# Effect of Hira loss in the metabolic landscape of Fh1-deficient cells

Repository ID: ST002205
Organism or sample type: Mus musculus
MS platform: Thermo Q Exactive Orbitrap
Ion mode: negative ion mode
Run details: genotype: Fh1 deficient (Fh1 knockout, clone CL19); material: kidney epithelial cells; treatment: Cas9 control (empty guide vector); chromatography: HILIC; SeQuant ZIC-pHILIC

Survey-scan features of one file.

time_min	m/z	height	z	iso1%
16.84	180.927	4.5e5	-	-
16.84	789.404	4.4e5	-	-
16.84	760.754	4.2e5	-	-
16.84	739.262	4.1e5	2	74
16.84	878.209	3.3e5	-	-
16.84	257.923	3.0e5	-	-
16.84	125.981	3.0e5	-	-
16.84	420.879	2.6e5	-	-
16.84	449.845	2.1e5	-	-
16.84	153.202	1.3e5	-	-
16.84	70.312	1.0e5	-	-
16.86	228.920	9.8e5	-	-
16.86	100.988	9.5e5	-	-
16.86	73.727	6.1e5	-	-
16.86	334.876	5.3e5	-	-
16.86	482.872	4.1e5	-	-
16.86	100.002	3.4e5	-	-
16.86	473.861	3.1e5	-	-
16.86	122.963	3.1e5	-	-
16.86	246.898	3.0e5	-	-
16.86	91.972	2.3e5	-	-
16.86	162.906	1.3e5	-	-
16.86	169.969	1.2e5	-	-
16.86	377.984	1.2e5	-	-
16.86	163.994	9.0e4	-	-
16.88	164.978	4.3e5	-	-
16.88	609.794	2.6e5	-	-
16.88	183.984	2.4e5	-	-
16.88	337.911	1.1e5	-	-
16.88	231.944	1.1e5	-	-
16.90	673.767	8.7e5	-	-
16.90	640.780	8.2e5	1	32
16.90	587.798	8.0e5	-	-
16.90	693.763	7.6e5	-	-
16.90	726.749	6.9e5	-	-
16.90	746.747	6.4e5	-	-
16.90	461.838	6.0e5	-	-
16.90	779.732	4.7e5	-	-
16.90	186.973	4.3e5	-	-
16.90	662.777	3.8e5	-	-
